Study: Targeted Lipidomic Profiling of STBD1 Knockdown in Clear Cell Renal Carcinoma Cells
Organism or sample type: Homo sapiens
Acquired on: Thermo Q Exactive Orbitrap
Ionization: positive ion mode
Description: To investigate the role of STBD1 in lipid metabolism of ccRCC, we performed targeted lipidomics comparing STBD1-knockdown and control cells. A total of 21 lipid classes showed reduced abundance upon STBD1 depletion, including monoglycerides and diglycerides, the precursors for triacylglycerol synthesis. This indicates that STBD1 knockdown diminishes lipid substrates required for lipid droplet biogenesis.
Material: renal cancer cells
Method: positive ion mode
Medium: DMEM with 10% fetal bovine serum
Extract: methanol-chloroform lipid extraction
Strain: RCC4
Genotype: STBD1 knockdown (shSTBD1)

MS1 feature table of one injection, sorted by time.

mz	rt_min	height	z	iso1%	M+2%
859.9315	17.15	2.2e5	1	64	-
339.3452	17.15	2.0e5	-	-	-
522.5977	17.15	1.7e5	-	-	-
1015.8662	17.15	9.0e4	-	-	-
644.4946	17.15	5.7e4	-	-	-
328.2565	17.15	4.2e4	-	-	-
213.1119	17.15	3.8e4	-	-	-
685.5510	17.15	3.6e4	-	-	-
465.4529	17.15	3.4e4	-	-	-
1036.9268	17.17	3.1e5	1	68	-
1062.9429	17.17	1.7e5	1	77	-
972.8955	17.20	4.5e5	1	78	-
925.8197	17.20	2.3e5	-	-	-
951.8356	17.20	1.8e5	1	79	-
899.8039	17.20	1.4e5	-	-	-
998.9098	17.20	1.1e5	1	59	-
298.2458	17.20	4.7e4	-	-	-
327.2894	17.20	2.6e4	-	-	-
895.8090	17.23	6.1e5	1	59	20
948.9323	17.23	4.9e5	1	71	-
617.5872	17.23	3.0e5	1	47	-
906.8853	17.23	2.9e5	1	77	-
916.8696	17.23	2.2e5	1	76	-
921.8255	17.23	7.4e4	1	37	-
311.2217	17.23	5.5e4	-	-	-
988.0464	17.23	5.4e4	-	-	-
265.1798	17.23	3.9e4	-	-	-
270.2427	17.23	3.5e4	-	-	-
419.3157	17.23	3.4e4	-	-	-
221.1535	17.23	2.6e4	-	-	-
502.3742	17.23	2.6e4	-	-	-
546.4008	17.23	2.6e4	-	-	-
201.1486	17.23	2.4e4	-	-	-
225.1485	17.23	2.1e4	-	-	-
551.5038	17.25	5.9e5	1	38	-
922.9161	17.25	4.2e5	-	-	-
908.9004	17.25	3.1e5	-	-	-
880.8685	17.25	2.4e5	-	-	-
267.2317	17.25	4.6e4	-	-	-
209.1537	17.25	3.9e4	-	-	-
258.2792	17.25	3.8e4	-	-	-
371.2429	17.25	3.5e4	-	-	-
512.5042	17.25	3.4e4	-	-	-
285.2061	17.25	3.2e4	-	-	-
541.4509	17.25	3.1e4	-	-	-
753.6138	17.25	3.1e4	-	-	-
257.1745	17.25	2.9e4	-	-	-
208.1332	17.25	2.8e4	-	-	-
261.2212	17.25	2.7e4	-	-	-
264.1959	17.25	2.5e4	-	-	-
281.1382	17.25	2.1e4	-	-	-
1071.0055	17.28	1.5e5	1	66	-
1056.9893	17.28	1.1e5	1	62	-
943.8898	17.28	9.8e4	-	-	-
285.2424	17.28	4.6e4	-	-	-
513.4196	17.28	3.1e4	-	-	-
610.1849	17.28	2.7e4	-	-	-
474.2858	17.28	2.5e4	-	-	-
1012.9268	17.31	6.2e5	1	87	42
1018.9731	17.31	4.7e5	1	71	20
494.0253	17.31	4.3e5	2	71	-
1044.9893	17.31	3.6e5	1	82	-
661.6131	17.31	3.4e5	-	-	-
1004.9570	17.31	3.1e5	1	64	24
1030.9740	17.31	2.6e5	1	65	-
1002.9396	17.31	2.2e5	1	70	-
968.9018	17.31	1.9e5	1	81	-
633.5820	17.31	1.5e5	1	60	-
981.8249	17.31	1.4e5	1	73	-
1017.8831	17.31	1.0e5	1	82	-
904.8710	17.31	9.1e4	1	85	-
994.9161	17.31	7.4e4	-	-	-
987.0429	17.31	7.4e4	-	-	-
237.1848	17.31	6.4e4	-	-	-
549.4882	17.31	5.9e4	-	-	-
659.5971	17.31	5.2e4	-	-	-
536.5771	17.31	3.8e4	-	-	-
497.4241	17.31	3.3e4	-	-	-
255.1588	17.31	2.9e4	-	-	-
234.2216	17.31	2.8e4	-	-	-
214.2528	17.31	2.8e4	-	-	-
312.2533	17.31	2.7e4	-	-	-
271.1903	17.31	2.7e4	-	-	-
344.2281	17.31	2.2e4	-	-	-
685.4360	17.31	2.1e4	-	-	-
878.8542	17.33	4.7e5	1	57	-
992.9563	17.33	3.2e5	-	-	-
852.8384	17.33	2.7e5	1	58	-
607.5665	17.33	2.7e5	-	-	-
579.5712	17.33	2.4e5	1	45	-
978.9402	17.33	2.2e5	-	-	-
605.5870	17.33	2.1e5	1	48	-
883.8097	17.33	1.9e5	-	-	-
857.7941	17.33	1.4e5	-	-	-
410.8563	17.33	4.2e4	-	-	-
566.6235	17.33	4.2e4	-	-	-
318.3004	17.33	3.3e4	-	-	-
989.0504	17.33	3.1e4	-	-	-
575.5039	17.33	3.0e4	-	-	-
283.2823	17.33	3.0e4	-	-	-
254.2477	17.33	2.6e4	-	-	-
1090.9745	17.36	9.7e4	1	79	-
1000.9274	17.39	3.8e5	1	74	-
1064.9584	17.39	1.7e5	1	68	-
580.6396	17.39	1.6e5	-	-	-
953.8511	17.39	1.5e5	-	-	-
1026.9432	17.39	3.9e4	-	-	-
1069.9138	17.39	3.0e4	-	-	-
369.3517	17.42	5.9e5	1	31	-
918.8855	17.42	5.2e5	1	76	-
922.8789	17.42	2.8e5	1	66	21
923.8401	17.42	1.6e5	-	-	-
563.5403	17.42	1.6e5	-	-	-
1038.9421	17.42	1.5e5	1	67	-
944.9016	17.42	1.1e5	1	70	-
714.7240	17.42	2.7e4	-	-	-
788.6161	17.42	2.1e4	-	-	-
537.5241	17.44	2.5e5	1	34	-
591.5715	17.44	1.9e5	-	-	-
936.9323	17.44	1.5e5	-	-	-
908.9001	17.44	1.3e5	-	-	-
596.5975	17.44	6.4e4	-	-	-
278.8930	17.44	3.9e4	-	-	-
713.7103	17.44	3.6e4	-	-	-
336.3261	17.44	3.5e4	-	-	-
275.2775	17.44	3.2e4	-	-	-
402.8246	17.44	3.0e4	-	-	-
477.3802	17.44	2.8e4	-	-	-
391.3418	17.44	2.6e4	-	-	-
292.2271	17.44	2.2e4	-	-	-
845.9164	17.47	4.4e5	1	63	22
579.5351	17.47	3.9e5	1	43	-
1019.8980	17.47	3.7e5	1	80	-
1099.0370	17.47	8.8e4	1	68	-
1085.0206	17.47	5.9e4	1	71	-
277.2162	17.47	5.1e4	-	-	-
283.1751	17.47	4.1e4	-	-	-
372.3474	17.47	3.8e4	-	-	-
330.3367	17.47	3.3e4	-	-	-
396.4086	17.47	2.8e4	-	-	-
235.1693	17.47	2.5e4	-	-	-
313.2009	17.47	2.2e4	-	-	-
355.2479	17.47	2.2e4	-	-	-
243.1591	17.47	2.1e4	-	-	-
1047.0045	17.50	4.6e5	1	68	29
1073.0205	17.50	3.4e5	1	77	-
1032.9886	17.50	2.9e5	1	75	23
689.6441	17.50	2.7e5	1	44	-
1059.0055	17.50	2.0e5	1	83	-
577.5193	17.50	1.9e5	1	36	-
1040.9569	17.50	1.6e5	1	92	63
1030.9723	17.50	1.5e5	-	-	-
1018.9727	17.50	1.4e5	-	-	-
661.6129	17.50	8.8e4	-	-	-
933.9064	17.50	2.9e4	-	-	-
786.6013	17.50	2.4e4	-	-	-
585.4773	17.50	2.4e4	-	-	-
1045.9119	17.50	2.3e4	-	-	-
624.6291	17.50	2.3e4	-	-	-
241.1434	17.50	2.2e4	-	-	-
663.6289	17.52	2.4e5	-	-	-
862.8589	17.52	2.0e5	1	68	-
1020.9876	17.52	1.8e5	-	-	-
1006.9704	17.52	1.5e5	-	-	-
906.8856	17.52	9.8e4	-	-	-
907.8887	17.52	9.2e4	-	-	-
635.5981	17.52	5.5e4	-	-	-
881.8722	17.52	4.9e4	-	-	-
265.2526	17.52	3.7e4	-	-	-
672.5258	17.52	2.8e4	-	-	-
356.3524	17.52	2.2e4	-	-	-
291.2725	17.52	2.2e4	-	-	-
1028.9583	17.55	1.4e5	1	76	-
1092.9905	17.55	5.7e4	1	78	-
607.6025	17.55	5.2e4	-	-	-
1002.9434	17.58	5.4e5	1	76	-
620.6135	17.58	3.0e5	-	-	-
760.8278	17.58	1.1e5	1	64	-
1066.9738	17.58	7.7e4	-	-	-
686.1988	17.58	3.0e4	2	92	-
647.6344	17.60	3.7e5	-	-	-
946.9175	17.60	3.7e5	1	71	-
950.9117	17.60	3.2e5	1	60	-
594.6555	17.60	1.1e5	-	-	-
563.5407	17.60	7.7e4	-	-	-
774.8067	17.60	4.5e4	-	-	-
621.6182	17.63	3.7e5	1	42	-
895.8893	17.63	2.6e5	-	-	-
565.5559	17.63	2.4e5	1	44	-
537.5245	17.63	1.6e5	-	-	-
1281.0537	17.63	1.4e5	1	86	-
593.5876	17.63	1.2e5	-	-	-
630.6430	17.63	8.6e4	2	95	-
321.3153	17.63	2.5e4	-	-	-
1042.9747	17.66	3.7e5	1	81	39
1021.9143	17.66	2.9e5	1	76	-
608.6710	17.66	1.8e5	-	-	-
1087.0369	17.66	6.1e4	1	76	-
1068.9895	17.66	5.3e4	1	87	-
995.8986	17.68	6.1e5	1	76	-
